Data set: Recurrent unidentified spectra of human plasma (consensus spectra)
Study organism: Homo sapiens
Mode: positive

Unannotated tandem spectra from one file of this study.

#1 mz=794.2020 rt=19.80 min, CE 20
```text
[84.045,12]
[86.097,100]
[101.071,29]
[120.081,61]
[136.076,59]
[240.098,11]
[280.060,12]
[281.044,26]
[298.070,72]
[405.213,10]
[408.118,9]
[409.102,17]
[426.129,25]
[684.863,9]
[713.134,9]
[730.641,9]
[730.893,15]
[731.143,13]
```

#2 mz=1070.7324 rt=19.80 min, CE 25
```text
[70.063,9]
[173.126,51]
[201.121,100]
[202.125,9]
[233.126,10]
[261.121,9]
[272.159,35]
[332.159,9]
[558.335,16]
[1025.705,9]
[1025.871,17]
[1026.039,17]
[1026.205,14]
[1026.373,11]
[1026.539,7]
[1037.711,6]
[1037.878,7]
[1038.044,5]
```

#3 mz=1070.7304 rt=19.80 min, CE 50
```text
[70.061,100]
[84.040,25]
[84.077,52]
[86.092,39]
[87.051,6]
[101.067,19]
[102.051,6]
[110.067,26]
[115.082,6]
[120.077,19]
[129.098,49]
[136.072,27]
[141.098,7]
[173.125,48]
[201.120,13]
[233.125,27]
[239.147,6]
[261.120,10]
```

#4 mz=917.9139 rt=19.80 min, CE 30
```text
[70.064,82]
[84.044,15]
[84.080,24]
[86.096,30]
[101.070,14]
[110.071,15]
[120.080,18]
[129.102,46]
[136.075,24]
[141.102,10]
[169.097,9]
[173.128,100]
[201.123,62]
[207.112,8]
[233.128,55]
[261.123,24]
[272.160,10]
[332.160,14]
```

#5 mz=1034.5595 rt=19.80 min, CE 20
```text
[84.081,22]
[86.097,81]
[102.055,20]
[120.081,34]
[129.103,79]
[136.076,27]
[147.077,60]
[239.114,100]
[248.124,73]
[352.198,52]
[423.235,32]
[498.280,24]
[562.801,23]
[863.735,32]
[863.986,63]
[864.237,63]
[864.487,45]
[864.738,27]
```

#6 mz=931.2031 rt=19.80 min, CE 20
```text
[70.066,19]
[84.081,26]
[86.097,93]
[102.055,26]
[120.081,40]
[129.103,95]
[136.076,23]
[147.077,37]
[239.114,100]
[248.124,46]
[352.198,48]
[423.235,25]
[863.736,29]
[863.986,63]
[864.236,63]
[864.487,42]
[889.141,21]
[929.698,27]
```

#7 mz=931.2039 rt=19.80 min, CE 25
```text
[70.066,28]
[84.045,15]
[84.081,42]
[86.097,93]
[102.055,23]
[110.072,17]
[120.081,42]
[129.103,100]
[130.050,14]
[136.076,18]
[147.077,27]
[167.093,10]
[195.088,20]
[222.088,11]
[239.114,80]
[248.125,20]
[352.198,33]
[423.236,12]
```

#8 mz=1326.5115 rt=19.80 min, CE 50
```text
[70.030,68]
[72.082,97]
[84.045,38]
[87.056,12]
[88.040,22]
[102.056,15]
[103.055,8]
[120.081,100]
[129.103,10]
[130.051,9]
[141.067,7]
[150.019,9]
[169.061,13]
[185.056,28]
[212.067,7]
[231.062,8]
[240.135,10]
[241.083,7]
```

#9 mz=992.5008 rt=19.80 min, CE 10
```text
[86.097,1]
[298.071,2]
[426.129,2]
[842.097,1]
[874.786,2]
[875.119,3]
[875.457,2]
[875.789,1]
[912.481,1]
[913.149,1]
[948.011,1]
[950.174,5]
[950.509,6]
[950.845,4]
[951.176,3]
[989.254,2]
[989.502,2]
[992.502,100]
```

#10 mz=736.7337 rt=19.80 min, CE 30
```text
[70.065,18]
[72.081,25]
[86.096,26]
[120.081,100]
[129.102,21]
[184.073,17]
[307.137,29]
[437.145,33]
[457.276,30]
[552.172,21]
[616.252,53]
[617.255,19]
[647.213,44]
[649.188,44]
[677.224,29]
[727.727,19]
[728.227,17]
[736.733,52]
```

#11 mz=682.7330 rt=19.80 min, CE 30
```text
[70.029,10]
[72.081,29]
[86.097,5]
[106.050,5]
[120.081,100]
[121.084,6]
[184.073,6]
[240.135,9]
[253.118,14]
[434.144,8]
[448.143,5]
[482.654,6]
[491.658,15]
[492.160,6]
[505.656,4]
[549.172,10]
[549.673,6]
[682.736,5]
```

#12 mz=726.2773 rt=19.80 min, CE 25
```text
[62.059,39]
[86.095,10]
[142.025,13]
[144.064,27]
[162.075,76]
[184.072,9]
[237.220,11]
[243.026,8]
[250.047,10]
[268.057,29]
[286.068,100]
[287.071,8]
[417.284,9]
[447.136,38]
[509.133,19]
[528.088,15]
[571.130,32]
[689.157,12]
```
